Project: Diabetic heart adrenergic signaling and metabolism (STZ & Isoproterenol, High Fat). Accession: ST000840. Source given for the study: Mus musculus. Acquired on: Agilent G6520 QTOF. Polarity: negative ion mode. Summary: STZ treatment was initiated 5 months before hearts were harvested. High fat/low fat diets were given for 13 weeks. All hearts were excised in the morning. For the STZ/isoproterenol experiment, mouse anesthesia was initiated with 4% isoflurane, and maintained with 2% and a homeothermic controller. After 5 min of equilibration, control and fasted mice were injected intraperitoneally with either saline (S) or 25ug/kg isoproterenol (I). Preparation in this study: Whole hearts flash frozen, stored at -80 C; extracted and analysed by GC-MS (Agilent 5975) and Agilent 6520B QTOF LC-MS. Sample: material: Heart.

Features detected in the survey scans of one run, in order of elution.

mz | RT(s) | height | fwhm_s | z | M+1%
177.040 | 1600 | 1.0e3 | 17 | - | -
391.250 | 1600 | 1.0e3 | 15 | - | -
832.400 | 1600 | 8.0e2 | 16 | - | -
745.381 | 1600 | 7.3e2 | 19 | - | -
511.287 | 1600 | 7.1e2 | 8 | - | -
274.054 | 1601 | 1.3e3 | 20 | - | -
505.276 | 1601 | 1.3e3 | 20 | - | -
676.368 | 1601 | 1.1e3 | 13 | - | -
911.435 | 1601 | 9.9e2 | 11 | - | -
885.427 | 1601 | 9.7e2 | 23 | - | -
601.327 | 1601 | 9.7e2 | 8 | - | -
686.378 | 1601 | 9.4e2 | 7 | - | -
859.399 | 1601 | 8.2e2 | 13 | - | -
497.282 | 1601 | 8.1e2 | 7 | - | -
967.462 | 1601 | 7.9e2 | 9 | 1 | 72
719.376 | 1601 | 7.7e2 | 10 | - | -
766.374 | 1602 | 9.8e2 | 7 | - | -
548.302 | 1602 | 8.6e2 | 27 | - | -
192.072 | 1602 | 8.4e2 | 25 | - | -
747.364 | 1602 | 8.1e2 | 11 | - | -
544.306 | 1602 | 7.7e2 | 17 | - | -
941.438 | 1602 | 7.7e2 | 14 | - | -
533.319 | 1602 | 7.0e2 | 15 | - | -
366.889 | 1603 | 1.4e3 | 35 | - | -
406.251 | 1603 | 9.9e2 | 16 | - | -
380.910 | 1603 | 8.5e2 | 14 | - | -
695.361 | 1603 | 8.3e2 | 10 | - | -
796.403 | 1603 | 7.9e2 | 10 | - | -
443.122 | 1604 | 1.6e3 | 6 | - | -
477.288 | 1604 | 1.3e3 | 10 | - | -
278.155 | 1604 | 1.0e3 | 27 | - | -
361.191 | 1604 | 9.9e2 | 6 | - | -
721.373 | 1604 | 9.0e2 | 10 | - | -
402.149 | 1604 | 9.0e2 | 10 | - | -
736.378 | 1604 | 7.6e2 | 15 | - | -
136.895 | 1604 | 7.1e2 | 11 | - | -
784.151 | 1604 | 7.0e2 | 7 | - | -
242.178 | 1605 | 1.7e3 | 9 | - | -
501.270 | 1605 | 1.6e3 | 29 | - | -
450.310 | 1605 | 1.3e3 | 14 | - | -
369.120 | 1605 | 1.3e3 | 11 | - | -
249.038 | 1605 | 1.2e3 | 27 | - | -
474.284 | 1605 | 1.1e3 | 19 | - | -
519.290 | 1605 | 1.0e3 | 12 | - | -
235.926 | 1605 | 7.3e2 | 16 | - | -
217.102 | 1605 | 7.3e2 | 12 | - | -
532.308 | 1605 | 7.0e2 | 7 | - | -
268.904 | 1606 | 1.7e3 | 57 | - | -
618.351 | 1606 | 1.2e3 | 27 | - | -
347.212 | 1606 | 1.0e3 | 36 | - | -
365.228 | 1606 | 9.8e2 | 26 | - | -
623.336 | 1606 | 9.2e2 | 8 | - | -
715.370 | 1606 | 8.5e2 | 8 | - | -
638.357 | 1606 | 7.6e2 | 13 | - | -
479.270 | 1606 | 7.5e2 | 9 | - | -
329.031 | 1606 | 7.0e2 | 9 | - | -
515.294 | 1607 | 1.4e3 | 8 | - | -
453.000 | 1607 | 1.3e3 | 9 | - | -
665.339 | 1607 | 1.2e3 | 21 | - | -
625.358 | 1607 | 9.6e2 | 15 | - | -
465.267 | 1607 | 9.2e2 | 10 | - | -
297.827 | 1607 | 7.9e2 | 11 | - | -
721.359 | 1607 | 7.2e2 | 14 | - | -
393.034 | 1608 | 1.6e3 | 11 | - | -
476.331 | 1608 | 1.6e3 | 16 | - | -
505.285 | 1608 | 1.2e3 | 36 | - | -
349.026 | 1608 | 1.1e3 | 15 | - | -
418.242 | 1608 | 1.1e3 | 23 | - | -
446.268 | 1608 | 1.0e3 | 8 | - | -
579.335 | 1608 | 9.9e2 | 15 | - | -
364.240 | 1608 | 9.4e2 | 35 | - | -
649.350 | 1608 | 7.8e2 | 17 | - | -
558.319 | 1608 | 7.4e2 | 8 | - | -
682.361 | 1608 | 7.4e2 | 4 | - | -
478.289 | 1608 | 7.3e2 | 14 | - | -
813.403 | 1608 | 7.3e2 | 13 | - | -
644.343 | 1608 | 7.1e2 | 6 | - | -
714.359 | 1608 | 6.9e2 | 6 | - | -
377.187 | 1608 | 6.9e2 | 6 | - | -
174.061 | 1609 | 1.6e3 | 169 | - | -
429.011 | 1609 | 1.6e3 | 9 | - | -
565.325 | 1609 | 1.1e3 | 25 | - | -
447.023 | 1609 | 1.1e3 | 14 | - | -
609.354 | 1609 | 1.0e3 | 25 | - | -
457.281 | 1609 | 8.1e2 | 12 | - | -
603.963 | 1609 | 7.9e2 | 80 | - | -
117.039 | 1609 | 7.9e2 | 11 | - | -
414.255 | 1609 | 7.9e2 | 51 | - | -
757.406 | 1609 | 7.8e2 | 16 | - | -
370.872 | 1609 | 7.7e2 | 30 | - | -
509.134 | 1610 | 1.7e3 | 8 | 1 | 46
209.936 | 1610 | 1.5e3 | 84 | - | -
444.246 | 1610 | 1.4e3 | 38 | - | -
490.293 | 1610 | 1.3e3 | 11 | - | -
287.091 | 1610 | 1.2e3 | 9 | - | -
593.344 | 1610 | 8.7e2 | 17 | - | -
678.222 | 1610 | 8.6e2 | 5 | - | -
276.932 | 1610 | 6.9e2 | 4 | - | -
230.989 | 1611 | 1.7e3 | 15 | - | -
347.089 | 1611 | 1.0e3 | 16 | - | -
608.379 | 1611 | 9.3e2 | 23 | - | -
431.002 | 1611 | 8.7e2 | 7 | - | -
639.344 | 1611 | 8.4e2 | 9 | - | -
605.341 | 1611 | 7.3e2 | 6 | - | -
120.037 | 1611 | 7.2e2 | 16 | - | -
280.904 | 1611 | 7.2e2 | 16 | - | -
683.364 | 1611 | 7.0e2 | 24 | - | -
530.315 | 1612 | 9.3e2 | 7 | - | -
352.855 | 1612 | 8.3e2 | 7 | - | -
297.824 | 1612 | 8.2e2 | 27 | - | -
259.981 | 1612 | 7.8e2 | 26 | - | -
619.347 | 1613 | 1.2e3 | 21 | - | -
176.899 | 1613 | 1.2e3 | 19 | - | -
278.153 | 1613 | 9.4e2 | 27 | - | -
137.938 | 1613 | 8.2e2 | 39 | - | -
250.985 | 1613 | 7.4e2 | 23 | - | -
335.905 | 1614 | 1.2e3 | 96 | - | -
294.889 | 1614 | 9.4e2 | 10 | - | -
419.250 | 1614 | 8.8e2 | 12 | - | -
274.055 | 1614 | 8.6e2 | 41 | - | -
391.246 | 1614 | 8.4e2 | 7 | - | -
470.253 | 1614 | 7.0e2 | 7 | - | -
111.003 | 1615 | 1.1e3 | 22 | - | -
299.823 | 1615 | 8.9e2 | 20 | - | -
239.064 | 1615 | 8.0e2 | 13 | - | -
346.070 | 1615 | 7.7e2 | 10 | - | -
791.383 | 1615 | 7.3e2 | 14 | - | -
459.309 | 1616 | 1.5e3 | 24 | - | -
671.339 | 1616 | 1.2e3 | 16 | 1 | 47
513.301 | 1616 | 9.8e2 | 19 | - | -
273.885 | 1616 | 9.1e2 | 49 | - | -
230.918 | 1616 | 8.9e2 | 19 | - | -
304.175 | 1616 | 8.5e2 | 30 | - | -
261.128 | 1616 | 8.1e2 | 13 | - | -
476.332 | 1617 | 1.2e3 | 7 | - | -
380.903 | 1617 | 7.8e2 | 10 | - | -
350.862 | 1617 | 7.2e2 | 14 | - | -
291.103 | 1617 | 7.2e2 | 11 | - | -
446.259 | 1618 | 9.3e2 | 8 | - | -
1005.010 | 1618 | 7.2e2 | 129 | - | -
709.362 | 1619 | 9.5e2 | 12 | 1 | 47
233.048 | 1620 | 1.4e3 | 18 | - | -
314.910 | 1620 | 1.1e3 | 25 | - | -
290.907 | 1620 | 1.0e3 | 59 | - | -
637.345 | 1620 | 9.8e2 | 5 | - | -
318.886 | 1620 | 8.7e2 | 45 | - | -
302.933 | 1620 | 7.3e2 | 10 | - | -
261.131 | 1620 | 7.0e2 | 17 | - | -
209.071 | 1620 | 6.9e2 | 4 | - | -
394.978 | 1621 | 1.3e3 | 8 | - | -
529.295 | 1621 | 8.6e2 | 41 | - | -
475.296 | 1622 | 1.5e3 | 6 | - | -
249.036 | 1622 | 1.3e3 | 40 | - | -
321.078 | 1622 | 8.6e2 | 13 | - | -
423.048 | 1622 | 7.7e2 | 9 | - | -
315.257 | 1622 | 7.6e2 | 7 | - | -
289.911 | 1623 | 8.8e2 | 23 | - | -
635.205 | 1623 | 7.7e2 | 13 | 1 | 64
235.924 | 1623 | 7.4e2 | 17 | - | -
517.290 | 1624 | 1.0e3 | 9 | - | -
503.280 | 1625 | 1.5e3 | 41 | - | -
146.030 | 1625 | 1.3e3 | 63 | - | -
185.157 | 1625 | 1.0e3 | 11 | - | -
361.193 | 1625 | 9.6e2 | 37 | - | -
991.955 | 1625 | 7.8e2 | 28 | - | -
472.252 | 1625 | 7.7e2 | 5 | - | -
138.940 | 1625 | 7.6e2 | 42 | - | -
574.311 | 1625 | 7.0e2 | 9 | - | -
195.035 | 1626 | 7.5e2 | 13 | - | -
347.099 | 1626 | 7.3e2 | 17 | - | -
671.349 | 1626 | 6.8e2 | 8 | - | -
271.228 | 1627 | 7.3e2 | 14 | - | -
522.112 | 1629 | 1.7e3 | 28 | - | -
326.036 | 1629 | 7.0e2 | 21 | - | -
523.106 | 1630 | 9.4e2 | 28 | - | -
530.320 | 1630 | 7.7e2 | 23 | - | -
713.181 | 1630 | 7.1e2 | 8 | - | -
259.922 | 1631 | 1.4e3 | 9 | - | -
404.234 | 1631 | 9.7e2 | 59 | - | -
304.172 | 1631 | 7.8e2 | 24 | - | -
383.069 | 1632 | 1.0e3 | 16 | - | -
193.059 | 1632 | 8.1e2 | 27 | - | -
385.064 | 1632 | 8.0e2 | 11 | - | -
671.339 | 1632 | 6.9e2 | 10 | - | -
959.977 | 1633 | 1.3e3 | 40 | - | -
136.893 | 1633 | 9.4e2 | 28 | - | -
416.269 | 1634 | 1.6e3 | 72 | - | -
213.188 | 1634 | 1.3e3 | 11 | - | -
445.289 | 1634 | 1.2e3 | 13 | - | -
699.385 | 1634 | 9.4e2 | 21 | - | -
327.024 | 1634 | 8.1e2 | 5 | - | -
637.356 | 1634 | 7.9e2 | 9 | - | -
691.984 | 1634 | 7.1e2 | 12 | - | -
391.279 | 1635 | 1.6e3 | 14 | - | -
318.150 | 1635 | 9.8e2 | 39 | - | -
293.181 | 1635 | 8.7e2 | 16 | - | -
517.280 | 1635 | 8.3e2 | 5 | - | -
488.291 | 1636 | 1.1e3 | 6 | - | -
297.826 | 1636 | 9.9e2 | 29 | - | -
311.117 | 1636 | 9.8e2 | 10 | - | -
